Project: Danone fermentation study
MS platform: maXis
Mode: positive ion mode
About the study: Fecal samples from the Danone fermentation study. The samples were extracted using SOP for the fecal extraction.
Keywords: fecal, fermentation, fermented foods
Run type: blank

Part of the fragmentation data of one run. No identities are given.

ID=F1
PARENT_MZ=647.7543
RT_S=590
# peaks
337.1053 100; 647.7609 40; 338.1048 13
186.1222 11; 87.0425 10; 81.0307 9
645.4692 9; 101.0946 7; 175.1344 7
604.9915 6; 99.0761 6; 621.4204 6
302.2092 5; 244.2341 4; 645.7839 4
273.1850 4; 267.1781 4; 632.4294 4

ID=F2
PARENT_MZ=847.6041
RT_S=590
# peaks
844.5765 100; 844.0547 73; 845.5685 65
847.6100 62; 845.0735 44; 846.0836 27
843.5636 23; 827.0773 20; 826.5604 18
844.9454 15; 808.0032 15; 157.1213 13
99.0774 12; 843.2448 11; 496.3054 10
808.9871 10; 805.5222 9; 734.5200 8

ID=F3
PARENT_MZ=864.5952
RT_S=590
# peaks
864.5922 100; 860.9159 25; 862.6136 14
861.2438 13; 861.9255 10; 862.1361 9
157.1217 8; 841.5878 8; 841.9194 8
860.5853 7; 337.1003 6; 842.4507 6
207.1197 6; 313.7408 6; 305.8797 6
795.5425 6; 396.0793 5; 803.8792 5

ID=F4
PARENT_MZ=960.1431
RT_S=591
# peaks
960.1469 100; 957.6627 32; 957.1650 28
958.1783 19; 87.0431 11; 937.1379 5
936.6439 4; 937.6439 3; 203.1263 3
957.3514 2; 955.6956 2; 957.0005 2
908.1198 2; 958.5782 2; 365.1412 2
907.6202 2; 956.6997 2; 956.1904 2

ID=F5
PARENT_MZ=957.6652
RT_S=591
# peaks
957.6660 100; 87.0427 61; 937.1308 42
936.6304 37; 955.1826 28; 937.6414 26
117.0892 24; 954.6935 19; 145.0820 19
261.1648 16; 417.2480 16; 203.1276 13
255.1566 12; 359.2084 12; 175.1355 10
938.1501 10; 955.7041 10; 399.2451 10

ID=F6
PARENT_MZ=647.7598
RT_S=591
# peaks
337.1034 100; 647.7585 29; 338.1089 17
117.0898 12; 87.0432 7; 363.9185 6
247.8238 5; 186.1278 5; 258.1631 4
545.3702 4; 645.7678 4; 133.0876 4
175.1266 4; 222.2841 4; 567.2867 4
487.3243 3; 645.4816 3; 233.1730 3

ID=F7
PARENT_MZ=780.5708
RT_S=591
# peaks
554.3763 100; 777.5398 90; 679.4556 88
496.3331 85; 117.0889 82; 525.3424 74
737.4959 73; 101.0966 72; 186.1261 69
563.3758 69; 583.3963 65; 524.3386 63
438.2868 62; 496.8330 62; 447.2970 61
87.0413 60; 175.1303 59; 99.0799 58

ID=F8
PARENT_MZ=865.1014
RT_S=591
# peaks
865.0993 100; 863.1194 21; 862.6399 19
863.5719 14; 862.1196 13; 860.8907 9
862.2733 9; 365.1369 8; 861.2629 8
850.3734 7; 863.0575 7; 795.5450 7
117.0862 7; 132.9847 6; 841.8887 6
844.0683 6; 860.9415 6; 738.4981 6

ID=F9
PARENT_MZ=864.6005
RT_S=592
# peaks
864.6007 100; 860.9185 29; 862.6213 23
861.2695 23; 860.6008 18; 862.1282 14
117.0912 10; 841.5954 9; 87.0424 8
861.9136 7; 581.4197 7; 853.6147 7
817.5744 6; 841.9274 6; 157.1360 6
563.3695 6; 861.5901 6; 229.1443 6

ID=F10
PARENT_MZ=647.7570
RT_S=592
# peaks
337.1054 100; 647.7628 27; 338.1096 15
186.1219 7; 233.1752 6; 247.8270 6
645.7695 5; 81.0318 5; 645.4979 4
244.1556 4; 632.0848 4; 267.1815 4
313.1953 4; 646.1153 4; 630.7734 3
429.2821 3; 291.2203 3; 87.0412 3

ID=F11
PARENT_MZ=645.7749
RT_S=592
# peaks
337.1059 100; 87.0428 39; 215.1468 36
316.2116 31; 645.7793 31; 267.1833 26
117.0901 26; 642.7789 24; 81.0315 22
643.4453 21; 229.1436 20; 101.0979 20
203.1301 19; 634.3264 18; 641.1105 17
429.2858 16; 624.7861 15; 175.1339 14

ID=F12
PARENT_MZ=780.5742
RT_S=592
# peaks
117.0902 100; 737.5009 99; 525.3499 91
467.3082 81; 175.1302 74; 554.3727 61
409.2662 55; 447.2909 55; 438.2845 52
389.2513 51; 563.3719 51; 776.5560 50
780.5634 50; 505.3291 47; 87.0430 46
621.4180 46; 679.4580 43; 496.3315 43

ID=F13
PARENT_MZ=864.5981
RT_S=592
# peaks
864.5963 100; 862.6210 21; 862.1218 20
860.9359 17; 861.5897 14; 860.5770 12
861.2540 8; 860.2446 8; 157.1190 7
841.5952 6; 87.0430 6; 81.0289 6
863.0682 5; 233.1779 5; 861.9313 5
117.0919 5; 115.0750 4; 313.2000 4

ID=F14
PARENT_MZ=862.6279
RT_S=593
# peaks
860.5815 100; 860.9163 78; 862.6224 54
860.2526 37; 859.5936 35; 81.0300 27
858.9286 24; 859.2322 23; 157.1208 19
859.9324 19; 101.0942 15; 858.6557 15
783.8588 14; 409.2797 13; 334.8941 13
860.4622 13; 185.1150 12; 231.1515 12

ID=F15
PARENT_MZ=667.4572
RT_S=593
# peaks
667.4580 100; 665.5745 46; 247.8260 26
175.1302 25; 665.9563 23; 664.4597 16
99.0790 15; 101.0716 15; 665.3693 14
176.1380 13; 664.0857 12; 665.4596 12
244.1529 12; 398.2483 11; 487.3210 9
664.3624 9; 233.1755 9; 663.4594 9

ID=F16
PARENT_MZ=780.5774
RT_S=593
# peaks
117.0903 100; 175.1319 77; 447.2960 73
496.3315 71; 737.5009 65; 467.3040 63
583.3908 62; 99.0804 62; 505.3347 56
380.2469 55; 496.8372 54; 621.4189 53
438.2881 53; 612.4153 52; 389.2488 47
157.1227 43; 115.0743 42; 325.2169 42

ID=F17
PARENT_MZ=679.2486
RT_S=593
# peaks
365.1355 100; 337.1063 48; 366.1364 20
677.4171 11; 338.1081 10; 663.4564 5
676.4399 2; 631.4066 2; 87.0456 2
677.4913 2; 367.1370 2

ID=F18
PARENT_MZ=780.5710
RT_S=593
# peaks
117.0891 100; 496.3274 88; 554.3717 80
99.0784 80; 467.3090 78; 438.2906 70
563.3731 68; 525.3531 65; 447.2925 65
233.1742 63; 325.2177 54; 679.4611 52
496.8307 49; 344.8971 48; 467.8123 46
737.5031 45; 157.1229 44; 175.1332 44

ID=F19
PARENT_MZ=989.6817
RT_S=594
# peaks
989.6882 100; 987.7122 28; 987.2200 25
987.6523 10; 117.0860 9; 960.1345 8
965.6776 8; 986.1315 7; 783.8928 7
903.0992 6; 343.2077 6; 424.7822 6
842.2725 6; 380.2747 5; 226.9556 5
573.3297 5; 365.1319 5; 641.4480 5

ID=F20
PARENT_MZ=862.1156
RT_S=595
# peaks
860.2490 100; 860.5789 89; 858.5978 41
859.2560 41; 862.1187 35; 841.5699 28
117.0862 21; 841.9274 20; 860.1519 19
853.6264 17; 858.9070 17; 859.6201 17
115.0735 15; 157.1154 15; 229.2633 15
842.2504 15; 859.9628 14; 87.0425 14

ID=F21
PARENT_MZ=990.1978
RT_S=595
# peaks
990.1881 100; 988.6667 15; 987.7105 12
117.0893 9; 987.2086 7; 959.6613 7
986.6821 6; 175.1320 5; 988.2413 5
960.1436 4; 820.8173 4; 961.1614 4
988.5186 4; 988.1806 4; 986.5035 4
762.5937 3; 81.0301 3; 371.2408 3

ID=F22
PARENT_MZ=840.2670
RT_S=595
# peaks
840.2635 100; 784.2097 79; 783.5402 66
783.8738 63; 525.3474 32; 244.1678 26
117.0882 25; 175.1311 25; 447.2942 23
438.2953 23; 737.5011 22; 583.3969 21
621.4179 21; 380.2445 20; 838.5792 19
99.0776 19; 795.5391 18; 554.3680 18

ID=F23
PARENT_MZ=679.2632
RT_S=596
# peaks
365.1343 100; 337.1035 61; 366.1371 22
677.4118 14; 338.1086 11; 663.4549 3
365.0690 3; 664.4599 3; 675.4629 3
383.1422 3; 675.9504 2

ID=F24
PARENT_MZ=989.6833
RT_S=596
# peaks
989.6804 100; 987.1990 17; 987.7202 12
986.1816 11; 324.1534 6; 987.6462 6
117.0894 6; 986.6855 6; 360.7700 5
175.1339 5; 337.1036 5; 184.8850 4
959.8868 4; 987.1516 4; 240.1692 4
823.8456 4; 109.0739 3; 985.6304 3

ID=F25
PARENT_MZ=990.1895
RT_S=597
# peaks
990.1906 100; 988.6870 23; 988.6555 19
987.2154 16; 987.7192 14; 986.1835 11
117.0904 10; 986.6939 8; 988.1834 8
175.1315 7; 981.3631 5; 118.0954 5
959.6581 4; 206.1343 3; 987.4927 3
215.1674 3; 920.7691 3; 337.1028 3

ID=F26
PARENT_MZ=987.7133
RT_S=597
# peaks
987.7070 100; 986.2120 54; 175.1338 47
984.2236 27; 117.0900 27; 903.1101 22
365.1367 22; 853.5785 21; 302.2130 21
852.5910 20; 422.2151 20; 983.7261 19
337.1021 16; 985.1913 16; 679.4647 16
233.1760 15; 822.5238 15; 916.1493 15

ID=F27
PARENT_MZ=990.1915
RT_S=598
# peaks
990.1891 100; 988.6776 35; 987.7083 19
987.2115 16; 988.2175 16; 986.6924 6
988.5958 5; 986.1924 5; 117.0898 3
233.1734 3; 902.6163 3; 866.6081 2
903.1313 2; 987.4931 2; 960.1330 2
87.0420 2; 965.5782 2; 603.4158 2

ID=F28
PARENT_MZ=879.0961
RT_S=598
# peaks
879.1014 100; 876.6228 41; 876.1087 26
877.1183 22; 875.1194 16; 856.0976 15
856.5999 13; 157.1247 12; 857.5693 11
607.2483 10; 875.2587 10; 337.0982 10
845.0900 9; 99.0771 9; 827.0858 8
857.1060 8; 622.4238 8; 808.5421 8

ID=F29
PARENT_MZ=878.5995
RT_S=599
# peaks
878.5958 100; 876.6210 37; 876.1275 33
874.6049 13; 87.0422 10; 325.2167 9
875.1102 9; 874.1057 8; 337.1016 7
99.0798 7; 876.5626 7; 875.6223 6
433.2685 5; 235.1654 5; 671.4636 5
867.8733 5; 173.1155 5; 855.6047 5

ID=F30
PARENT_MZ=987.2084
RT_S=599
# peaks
87.0422 100; 987.2139 100; 984.7224 49
117.0878 44; 965.6844 43; 229.1504 37
81.0304 37; 983.6935 31; 985.2226 30
291.2175 29; 983.1400 25; 855.6078 24
969.6734 24; 97.0998 23; 966.6489 22
984.1901 21; 773.5873 21; 984.6473 21

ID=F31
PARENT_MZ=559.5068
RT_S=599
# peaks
515.3253 100; 557.4276 76; 87.0406 48
337.0948 48; 142.8138 44; 556.4445 39
517.0055 37; 557.3771 37; 425.1436 36
515.0062 36; 556.3774 36; 158.9638 35
339.1614 35; 557.6981 35; 476.9711 33
259.1372 32; 314.0987 32; 192.1860 31

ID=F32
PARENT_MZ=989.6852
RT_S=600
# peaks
989.6812 100; 987.1987 30; 987.7104 28
986.6882 26; 986.1907 15; 87.0421 8
117.0890 3; 965.6488 3; 966.6163 3
175.1293 3; 966.1417 3; 853.5977 2
618.9150 2; 985.6938 2; 337.1057 2
446.2962 2; 101.0959 2; 233.1779 2

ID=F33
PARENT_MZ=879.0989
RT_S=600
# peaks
879.0994 100; 876.6163 26; 877.1226 20
876.1250 16; 855.5839 13; 875.0967 12
856.6057 11; 365.1399 8; 783.8799 7
856.0868 7; 350.2157 6; 569.8878 6
554.3585 6; 876.8284 5; 101.0950 5
247.8331 5; 643.4438 5; 877.4465 5

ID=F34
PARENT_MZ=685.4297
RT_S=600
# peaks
685.4335 100; 682.4606 7; 203.1266 5
367.1340 5; 551.0200 5; 166.1213 5
337.1039 5; 683.4580 5; 365.1340 4
396.2643 4; 505.3356 4; 327.2206 4
683.5363 4; 409.7683 4; 441.2460 4
627.0826 4; 493.9573 4; 157.1016 4

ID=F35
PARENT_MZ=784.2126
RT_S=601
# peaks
784.2098 100; 782.2240 24; 781.8865 17
782.5593 16; 496.3298 5; 554.3671 5
679.4615 5; 447.2909 4; 117.0900 4
505.3316 4; 186.1214 4; 737.5018 4
583.3976 4; 409.2668 4; 99.0817 3
438.2862 3; 175.1314 3; 325.2231 3

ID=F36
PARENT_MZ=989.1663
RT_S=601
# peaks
989.1642 100; 986.6891 26; 987.2036 19
87.0434 14; 986.1857 14; 966.1599 7
965.6758 7; 175.1319 4; 966.6635 4
984.6808 4; 228.1294 3; 117.0922 3
417.2469 3; 783.5382 3; 985.2366 3
965.2207 3; 979.1896 2; 902.6112 2

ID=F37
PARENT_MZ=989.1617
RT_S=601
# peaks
989.1650 100; 987.1960 32; 986.6884 26
986.1873 25; 87.0430 6; 966.1606 5
966.6439 4; 200.1227 3; 233.1729 3
986.5613 3; 965.6510 3; 203.1275 2
985.2264 2; 359.2058 2; 341.1959 2
101.0987 2; 365.1344 2; 117.0896 2

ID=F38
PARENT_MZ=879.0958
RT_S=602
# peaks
879.0897 100; 876.1179 23; 855.5948 21
856.0908 18; 876.6210 17; 877.1158 14
99.0780 9; 157.1184 9; 875.6384 8
876.5556 7; 856.6083 7; 875.9712 7
876.6958 7; 337.1029 6; 195.8502 6
875.2844 6; 217.1106 5; 877.5629 5

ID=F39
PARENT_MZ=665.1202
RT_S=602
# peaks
663.4601 100; 186.1254 75; 87.0416 72
175.1350 70; 81.0306 70; 244.1649 68
311.2975 58; 215.1440 53; 665.1165 47
661.4647 46; 200.1190 37; 247.8279 32
313.1967 32; 267.1752 29; 496.2652 29
662.3713 29; 176.1317 28; 203.1286 28

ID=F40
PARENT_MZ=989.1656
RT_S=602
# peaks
989.1617 100; 986.6870 33; 986.1877 33
987.1899 24; 87.0431 9; 966.1488 3
966.6555 3; 117.0898 3; 965.6512 3
233.1762 3; 145.0894 2; 985.2131 2
967.1362 2; 203.1302 2; 229.1442 2
965.5876 2; 841.5279 2; 987.0898 1

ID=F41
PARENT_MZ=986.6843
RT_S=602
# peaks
986.6901 100; 87.0424 63; 966.1533 40
984.2021 28; 145.0872 21; 984.7166 19
966.6597 17; 175.1308 14; 983.7171 13
81.0287 13; 965.6610 11; 337.1032 11
545.3618 11; 689.4591 10; 203.1283 9
200.1125 8; 284.7107 8; 341.1965 8

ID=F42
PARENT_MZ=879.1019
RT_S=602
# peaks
879.1022 100; 876.1099 64; 856.1046 35
876.6201 19; 175.1390 17; 855.5851 17
877.1292 12; 788.0380 11; 157.1204 10
371.2392 10; 611.8963 10; 667.1590 9
877.2991 9; 448.3078 9; 854.5768 9
255.1656 8; 399.7528 8; 723.4095 7

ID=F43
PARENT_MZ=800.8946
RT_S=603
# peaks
87.0430 100; 784.2102 80; 797.5339 74
798.8957 64; 797.6650 62; 783.5532 61
273.2140 59; 783.8747 55; 117.0879 49
797.0537 48; 797.6226 42; 233.1792 41
797.9789 39; 615.4037 37; 765.4988 36
273.1504 35; 737.4883 35; 794.2850 35

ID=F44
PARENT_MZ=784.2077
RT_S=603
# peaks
784.2094 100; 782.2246 27; 782.5558 23
781.8870 19; 117.0898 6; 409.2666 4
679.4656 4; 438.2871 4; 496.3335 4
447.2931 4; 621.4166 3; 737.4990 3
612.4155 3; 244.1641 3; 186.1229 3
781.5353 3; 563.3755 3; 101.0943 3

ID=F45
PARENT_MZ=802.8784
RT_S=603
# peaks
802.8792 100; 800.5536 92; 783.8724 82
801.2217 62; 783.5255 47; 800.8812 43
784.1904 39; 87.0418 38; 799.5792 28
337.1035 27; 340.2241 26; 200.1206 26
800.3270 24; 800.6085 20; 799.2267 20
787.1906 19; 117.0914 18; 800.2303 18

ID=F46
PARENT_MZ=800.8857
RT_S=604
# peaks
87.0435 100; 800.8864 97; 783.8713 64
783.5529 57; 798.5519 50; 81.0307 45
345.2581 36; 797.7313 36; 797.5743 34
799.2316 34; 784.2281 32; 798.8951 31
99.0802 28; 297.1994 28; 640.4397 27
496.3325 26; 795.5482 26; 783.9271 24

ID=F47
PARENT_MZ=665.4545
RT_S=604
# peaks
665.4509 100; 663.4619 98; 117.0899 67
258.1621 62; 87.0410 59; 661.9550 54
662.4485 54; 81.0276 48; 273.1864 48
244.1683 47; 101.0956 37; 331.2328 36
313.1953 35; 215.1461 35; 157.1196 33
175.1328 33; 145.0856 31; 203.1286 31

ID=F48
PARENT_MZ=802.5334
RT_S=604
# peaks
802.5427 100; 783.8769 32; 784.2231 28
800.5414 26; 783.5421 19; 203.1254 17
800.8916 17; 117.0900 15; 87.0443 15
287.6919 14; 799.5381 14; 101.0942 12
641.4388 11; 799.2105 11; 784.0113 10
505.3257 10; 316.2034 10; 495.3056 9

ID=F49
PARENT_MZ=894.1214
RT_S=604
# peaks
894.1221 100; 892.1528 21; 87.0419 20
99.0786 17; 841.9251 15; 890.6443 14
842.2563 14; 539.2529 13; 891.6551 13
783.5466 12; 891.1497 12; 337.1094 11
264.1848 11; 81.0292 9; 891.6982 9
175.1361 9; 399.2385 9; 783.8852 9

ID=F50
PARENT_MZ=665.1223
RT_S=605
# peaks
87.0427 100; 244.1700 67; 81.0287 67
186.1272 57; 665.1268 56; 175.1312 49
663.4705 47; 662.4366 47; 203.1292 43
117.0893 38; 233.1818 29; 662.7662 29
621.4321 26; 101.0695 25; 389.2532 25
430.3020 25; 661.9534 25; 286.8632 24

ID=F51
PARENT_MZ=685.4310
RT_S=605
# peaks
685.4356 100; 683.4666 12; 682.6276 8
117.0917 8; 505.3621 6; 526.6743 6
665.4683 6; 139.0743 5; 203.7669 5
331.2237 5; 496.3473 5; 304.2143 5
682.1352 5; 682.1956 5; 683.5444 5
367.1439 5; 323.1762 5; 496.8389 5

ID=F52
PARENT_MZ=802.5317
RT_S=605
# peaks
802.5422 100; 800.8928 42; 783.5445 35
800.5518 28; 784.2151 26; 783.8739 21
799.5509 14; 101.0919 14; 799.5241 13
87.0453 13; 799.9124 11; 799.2575 11
81.0284 11; 157.1188 11; 786.8782 9
496.3405 9; 784.5536 9; 787.5425 9

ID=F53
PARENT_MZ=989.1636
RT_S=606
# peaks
989.1658 100; 986.1857 23; 986.6856 20
987.1979 18; 87.0424 13; 966.1609 7
965.6644 6; 966.6489 5; 942.6630 3
371.2343 3; 186.1247 3; 261.1670 3
341.1940 3; 117.0948 2; 967.1919 2
313.1988 2; 985.7572 2; 561.3667 2

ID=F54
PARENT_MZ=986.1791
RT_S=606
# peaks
986.1932 100; 87.0440 62; 966.1552 32
966.6868 25; 965.6573 24; 117.0896 16
475.2913 11; 313.1986 10; 175.1339 9
879.5754 9; 391.6631 8; 984.2113 8
203.1263 8; 903.6324 8; 649.4147 7
870.5447 7; 982.6635 7; 291.2176 7

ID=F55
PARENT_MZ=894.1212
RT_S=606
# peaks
894.1170 100; 539.2410 25; 891.6533 22
891.1310 19; 842.2516 17; 87.0431 16
235.1659 14; 841.5736 14; 841.9150 13
429.2834 12; 892.1390 11; 842.5991 10
892.3805 8; 784.5467 8; 325.2264 8
737.4862 8; 615.2485 8; 883.6085 7

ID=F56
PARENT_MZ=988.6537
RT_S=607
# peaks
988.6627 100; 986.6896 25; 986.1883 24
87.0433 17; 965.6772 12; 966.1547 7
966.6558 5; 967.1545 4; 117.0922 3
937.1484 3; 984.7211 3; 985.7190 3
985.2151 3; 823.5357 3; 258.1650 3
649.4244 2; 984.2141 2; 115.0751 2

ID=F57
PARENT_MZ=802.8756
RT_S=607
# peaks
802.8804 100; 801.2200 38; 800.8907 27
87.0429 22; 800.5574 22; 783.5333 20
784.2088 19; 784.5559 19; 175.1337 17
783.8845 14; 200.1275 11; 799.9124 11
800.0193 11; 186.1235 10; 233.1729 10
759.5178 9; 737.5207 8; 101.0951 8

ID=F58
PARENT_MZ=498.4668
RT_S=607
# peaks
498.4694 100; 495.5702 87; 496.5740 40
495.4714 14; 101.0699 12; 496.3282 11
496.8263 10; 365.1306 10; 341.2103 7
352.2203 7; 333.9927 6; 158.9596 6
491.1020 6; 482.4405 5; 122.9822 5
286.9680 5; 327.0913 5; 133.0980 5

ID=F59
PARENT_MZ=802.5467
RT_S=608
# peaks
802.5433 100; 800.8911 31; 800.5419 27
87.0419 19; 783.5499 16; 799.9203 16
783.8663 15; 799.5522 15; 371.2393 11
795.5338 11; 337.1019 9; 784.1946 9
117.0886 8; 798.5464 8; 203.1264 8
787.2142 8; 683.9552 7; 466.2997 7

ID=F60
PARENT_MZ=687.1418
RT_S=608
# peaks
685.4371 100; 687.1353 40; 447.3044 6
215.1414 5; 684.4648 5; 685.3187 5
244.1662 5; 679.4705 5; 683.4436 5
513.2552 4; 619.4072 4; 685.1521 4
133.0851 4; 622.4233 4; 99.0807 4
429.2884 4; 331.2258 3; 430.2837 3

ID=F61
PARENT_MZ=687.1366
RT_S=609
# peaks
685.4358 100; 687.1401 55; 87.0437 8
215.1469 7; 684.4763 6; 186.1238 5
267.1740 5; 685.1492 5; 117.0881 4
683.9324 4; 447.3085 3; 351.7653 3
611.4350 3; 676.4811 3; 526.0469 3
101.0693 3; 563.3776 3; 684.5411 3

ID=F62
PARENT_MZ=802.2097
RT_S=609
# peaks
802.2036 100; 87.0439 53; 800.5667 45
784.2213 24; 783.8770 21; 258.1610 19
117.0882 19; 799.2318 19; 799.5430 18
784.5430 18; 799.6038 17; 798.8687 14
273.1864 13; 679.4792 12; 800.6480 12
99.0785 11; 133.0869 11; 783.5564 11

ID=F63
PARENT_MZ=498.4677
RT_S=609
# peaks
498.4644 100; 495.5735 62; 496.5753 24
101.0761 12; 480.4608 11; 495.5145 9
158.9623 7; 179.1472 7; 495.9279 7
496.3390 7; 226.9462 7; 133.0975 6
465.4297 6; 135.1168 6; 145.0697 6
161.0170 6; 112.1103 5; 175.0943 5

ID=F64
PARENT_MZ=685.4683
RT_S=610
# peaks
683.4725 100; 447.3151 84; 670.7988 74
186.1272 69; 267.8286 69; 115.0752 66
683.5168 66; 338.1099 64; 464.3490 63
213.0204 62; 273.7000 60; 215.1504 59
679.4727 59; 117.0881 53; 337.1061 53
665.4612 53; 175.1301 52; 295.1161 52

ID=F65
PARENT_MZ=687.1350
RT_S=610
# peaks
685.4372 100; 687.1393 74; 117.0890 20
685.3470 12; 684.4753 10; 683.4513 8
175.1300 8; 186.1232 7; 331.2243 6
233.1744 5; 267.1753 5; 244.1631 5
302.7131 5; 87.0449 5; 273.1863 5
157.1159 4; 228.8188 4; 685.1404 4

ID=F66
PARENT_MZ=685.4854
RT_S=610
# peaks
81.0300 100; 244.1633 99; 115.0744 88
681.7864 74; 563.3707 73; 583.3974 71
159.1376 63; 336.7348 62; 366.1476 58
603.4260 56; 664.4559 55; 617.4103 53
683.1070 51; 683.3455 51; 95.0457 49
255.1521 49; 398.2764 49; 547.1187 49

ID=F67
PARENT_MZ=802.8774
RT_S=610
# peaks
802.8822 100; 800.8944 23; 800.5500 21
801.2147 20; 87.0430 14; 799.2380 12
99.0788 12; 447.3024 9; 783.8608 8
783.5441 8; 801.0362 7; 337.1052 7
417.2430 7; 526.3496 7; 467.3117 7
175.1291 6; 472.3131 6; 801.3193 6

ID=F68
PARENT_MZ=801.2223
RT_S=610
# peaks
215.1456 100; 783.8770 99; 87.0403 95
798.8947 94; 799.5234 91; 799.4881 89
801.2330 86; 200.1208 84; 99.0767 62
795.5469 59; 798.2924 59; 229.1413 57
467.3037 57; 452.2810 55; 784.1924 54
116.0738 51; 466.3044 51; 799.2314 49

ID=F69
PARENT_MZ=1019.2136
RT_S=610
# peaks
1017.6935 100; 1015.7112 58; 995.1844 33
1016.1986 28; 1015.2203 22; 117.0900 19
1016.7294 17; 1015.0369 15; 87.0426 13
1016.7890 13; 1016.6757 12; 741.9963 11
996.1711 10; 468.9338 10; 854.6096 10
1017.3191 10; 826.0005 10; 960.6610 10

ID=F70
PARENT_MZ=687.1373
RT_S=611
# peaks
687.1362 100; 685.4380 100; 685.1523 16
117.0875 14; 186.1248 12; 684.4629 9
215.1568 7; 233.1770 7; 81.0295 6
200.1227 6; 267.1755 6; 666.7670 6
87.0444 6; 683.4473 5; 291.2166 5
101.0984 5; 684.8165 5; 255.1553 4

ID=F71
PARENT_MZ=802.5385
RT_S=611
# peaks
802.5411 100; 800.8832 42; 800.5507 26
798.8892 16; 87.0427 14; 800.0460 13
99.0778 13; 783.8821 10; 117.0903 9
799.5327 9; 799.2339 9; 135.1002 7
373.2455 7; 649.4047 7; 783.5453 7
525.3458 6; 795.5405 6; 737.4967 6

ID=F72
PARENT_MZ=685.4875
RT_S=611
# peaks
117.0926 100; 87.0455 98; 331.2296 86
81.0312 83; 175.1315 79; 683.9463 75
233.1756 71; 429.2847 70; 215.1438 69
244.1585 69; 306.2200 67; 683.4591 64
371.2384 60; 677.4453 56; 379.2390 52
369.9327 48; 643.4510 48

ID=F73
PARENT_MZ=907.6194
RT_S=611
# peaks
907.6213 100; 905.1552 55; 905.6317 41
903.6115 39; 904.6346 34; 885.1152 29
903.1099 27; 904.1252 18; 905.6940 14
880.6127 13; 567.5095 10; 87.0388 10
726.8228 9; 783.5471 9; 884.6144 9
432.9495 9; 597.3960 9; 856.0796 9

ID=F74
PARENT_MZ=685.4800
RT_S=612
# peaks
87.0424 100; 117.0902 81; 81.0300 74
186.1248 34; 267.1797 32; 233.1724 31
302.2076 31; 175.1324 30; 683.4352 30
683.1479 28; 325.2216 25; 99.0787 24
215.1474 22; 682.6129 22; 248.1671 21
215.1205 21; 380.2433 20; 273.1825 19
